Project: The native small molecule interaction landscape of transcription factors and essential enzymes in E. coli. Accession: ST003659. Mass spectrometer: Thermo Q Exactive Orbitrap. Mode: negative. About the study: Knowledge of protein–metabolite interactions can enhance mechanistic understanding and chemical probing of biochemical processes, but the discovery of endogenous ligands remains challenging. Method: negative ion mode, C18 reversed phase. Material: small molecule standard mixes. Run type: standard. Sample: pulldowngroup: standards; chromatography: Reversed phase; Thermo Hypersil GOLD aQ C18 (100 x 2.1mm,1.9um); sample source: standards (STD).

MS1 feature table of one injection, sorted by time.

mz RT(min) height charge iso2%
381.046 3.85 2.3e5 - -
233.824 3.85 2.2e5 - -
348.883 3.85 2.1e5 - -
383.044 3.85 2.0e5 - -
509.064 3.85 1.9e5 1 -
396.874 3.85 1.7e5 - -
394.876 3.85 1.7e5 - -
265.049 3.85 1.5e5 - -
364.901 3.85 1.3e5 - -
393.122 3.87 8.0e5 1 -
391.124 3.87 3.0e5 1 -
422.871 3.87 3.0e5 1 -
233.154 3.87 2.6e5 - -
220.965 3.87 2.5e5 - -
537.059 3.87 2.4e5 1 -
345.131 3.87 2.0e5 1 -
428.846 3.87 1.4e5 - -
305.081 3.89 6.2e5 - -
366.881 3.89 1.3e5 - -
309.173 3.90 2.1e5 - -
323.168 3.92 1.4e5 - -
410.854 3.94 3.0e5 - -
279.163 3.94 1.6e5 - -
311.168 3.95 6.5e6 1 5
406.877 3.95 3.1e5 - -
441.125 3.95 1.5e5 - -
280.912 3.95 1.3e5 - -
353.034 3.97 1.5e5 - -
223.075 3.98 2.2e8 1 1
292.913 3.98 3.7e5 - -
438.279 3.98 2.8e5 - -
337.056 3.98 1.8e5 - -
266.916 3.98 1.7e5 - -
207.138 4.00 3.8e5 1 -
263.082 4.05 9.9e6 1 1
223.028 4.05 7.8e5 - -
210.958 4.05 3.9e5 - -
239.059 4.05 3.9e5 - -
224.027 4.05 1.5e5 - -
208.960 4.06 8.1e5 - -
154.946 4.06 2.8e5 - -
157.122 4.06 2.2e5 - -
386.868 4.06 1.5e5 - -
281.081 4.08 2.2e6 1 -
293.179 4.08 7.1e5 1 -
413.018 4.08 2.0e5 - -
421.226 4.08 1.6e5 - -
283.061 4.10 1.4e8 1 2
325.184 4.10 8.2e6 1 4
268.037 4.10 1.8e6 1 -
775.678 4.10 1.1e6 1 -
311.974 4.10 1.1e6 - -
202.257 4.10 6.2e5 - -
455.141 4.10 1.8e5 - -
392.897 4.10 1.8e5 - -
456.841 4.10 1.5e5 - -
192.947 4.10 1.4e5 - -
253.050 4.11 8.5e7 1 1
402.005 4.11 4.9e5 - -
294.911 4.11 2.7e5 - -
277.429 4.11 2.3e5 - -
271.016 4.14 3.0e6 1 33
310.924 4.14 5.3e5 1 -
255.196 4.14 2.4e5 1 -
253.153 4.16 1.5e5 - -
623.260 4.18 1.8e5 1 -
407.279 4.21 3.1e5 1 -
321.113 4.21 1.9e5 - -
205.013 4.22 1.4e5 - -
339.200 4.24 4.5e6 1 4
186.973 4.24 6.8e5 - -
391.285 4.29 8.9e6 1 4
437.290 4.31 1.2e6 1 5
521.243 4.31 4.5e5 1 -
475.237 4.31 3.4e5 1 -
487.273 4.31 2.9e5 1 -
417.210 4.31 2.2e5 1 -
505.265 4.31 1.4e5 1 -
257.175 4.31 1.4e5 - -
653.301 4.32 6.7e5 1 8
326.901 4.32 2.9e5 - -
373.184 4.36 1.5e7 1 4
295.097 4.36 3.5e5 1 -
307.077 4.36 2.7e5 1 -
409.161 4.36 2.2e5 - -
210.070 4.36 1.3e5 - -
171.138 4.37 1.9e5 - -
397.108 4.37 1.7e5 1 -
321.210 4.37 1.4e5 - -
289.087 4.41 3.1e5 1 -
208.097 4.41 2.0e5 - -
318.150 4.42 1.7e5 1 -
473.283 4.49 2.8e5 - -
637.277 4.53 6.6e5 1 9
683.283 4.53 1.5e5 1 -
673.254 4.53 1.4e5 1 30
233.154 4.58 3.5e5 1 -
501.134 4.72 2.7e5 1 -
250.144 4.85 1.7e5 - -
677.238 4.87 2.0e5 1 -
607.266 4.89 2.1e7 1 8
653.272 4.89 1.1e7 1 9
643.243 4.89 7.8e6 1 34
670.261 4.89 1.4e6 1 10
691.218 4.89 5.3e5 1 9
737.223 4.89 4.8e5 1 9
721.246 4.89 1.5e5 1 -
218.031 4.89 1.3e5 - -
577.255 4.94 2.5e5 1 -
213.185 4.99 1.9e5 - -
205.159 4.99 1.5e5 - -
199.170 5.04 3.9e5 1 -
593.161 5.18 2.1e5 1 -
299.259 5.19 1.4e5 1 -
339.290 5.35 2.5e5 1 -
375.291 5.35 1.9e5 1 -
223.028 5.40 1.3e5 - -
605.251 5.57 1.8e5 1 -
299.201 5.61 1.5e5 1 -
227.201 5.74 1.1e6 1 -
681.296 5.81 1.8e5 - -
376.878 5.86 1.9e5 - -
253.217 5.95 1.8e5 - -
381.337 5.96 3.6e5 1 -
354.896 6.05 3.9e5 - -
434.871 6.06 4.4e5 1 -
241.217 6.08 7.5e5 1 -
279.233 6.13 1.7e5 - -
487.153 6.36 1.9e5 - -
385.190 6.37 1.8e6 1 -
371.211 6.37 4.8e5 1 -
369.213 6.37 4.2e5 1 -
661.526 6.37 1.3e5 1 -
255.233 6.39 2.8e7 1 1
515.148 6.39 3.6e5 1 -
323.220 6.39 2.8e5 1 -
453.178 6.39 1.8e5 - -
281.248 6.49 2.2e6 1 -
423.384 6.49 5.1e5 1 -
453.296 6.52 1.9e5 - -
269.248 6.62 8.3e5 1 -
403.306 6.65 1.4e5 - -
453.270 6.67 7.2e5 - -
459.326 6.70 5.1e5 1 -
407.265 6.73 6.2e5 - -
454.273 6.75 2.2e5 - -
408.267 6.78 1.8e5 - -
467.286 6.85 9.6e5 - -
468.288 6.90 2.7e5 - -
457.257 6.90 2.0e5 1 49
515.184 6.93 1.3e5 - -
283.264 6.94 3.4e7 1 2
413.222 6.94 1.4e6 1 -
399.242 6.94 4.5e5 1 -
351.251 6.94 4.5e5 1 -
422.283 6.94 2.4e5 - -
543.179 6.94 2.3e5 - -
481.208 6.94 1.7e5 - -
201.889 6.94 1.5e5 - -
465.430 6.96 6.5e5 1 -
689.557 6.96 4.6e5 1 17
397.244 6.96 3.8e5 1 -
703.573 6.96 2.4e5 1 -
339.326 6.96 2.4e5 - -
385.263 6.96 1.4e5 - -
344.974 6.98 1.4e5 - -
241.001 6.99 1.7e5 - -
461.240 6.99 1.3e5 - -
329.288 7.01 1.6e6 1 -
375.293 7.01 9.0e5 1 -
483.263 7.01 1.7e5 - -
535.472 7.01 1.3e5 - -
519.265 7.02 3.3e5 1 49
481.247 7.02 1.3e5 1 -
451.291 7.04 1.0e7 1 6
421.281 7.04 9.8e5 - -
535.243 7.04 3.7e5 1 -
441.262 7.06 1.2e6 1 -
435.296 7.06 4.3e5 1 -
473.272 7.06 2.0e5 - -
226.985 7.06 1.8e5 - -
336.327 7.06 1.5e5 - -
463.308 7.06 1.5e5 - -
300.968 7.09 2.3e5 - -
481.301 7.10 4.8e5 1 -
479.446 7.10 1.5e5 1 -
405.286 7.12 2.1e6 1 -
454.291 7.12 1.9e5 - -
297.279 7.14 2.6e5 1 -
443.259 7.15 4.5e5 - -
543.283 7.18 1.9e5 1 -
497.278 7.20 5.6e5 1 -
479.322 7.20 2.3e5 1 -
479.304 7.20 1.9e5 1 -
200.988 7.22 9.0e5 - -
557.299 7.27 1.4e5 - -
511.294 7.30 5.3e5 - -
367.358 7.30 2.9e5 - -
526.312 7.30 1.5e5 - -
591.279 7.33 1.4e5 - -
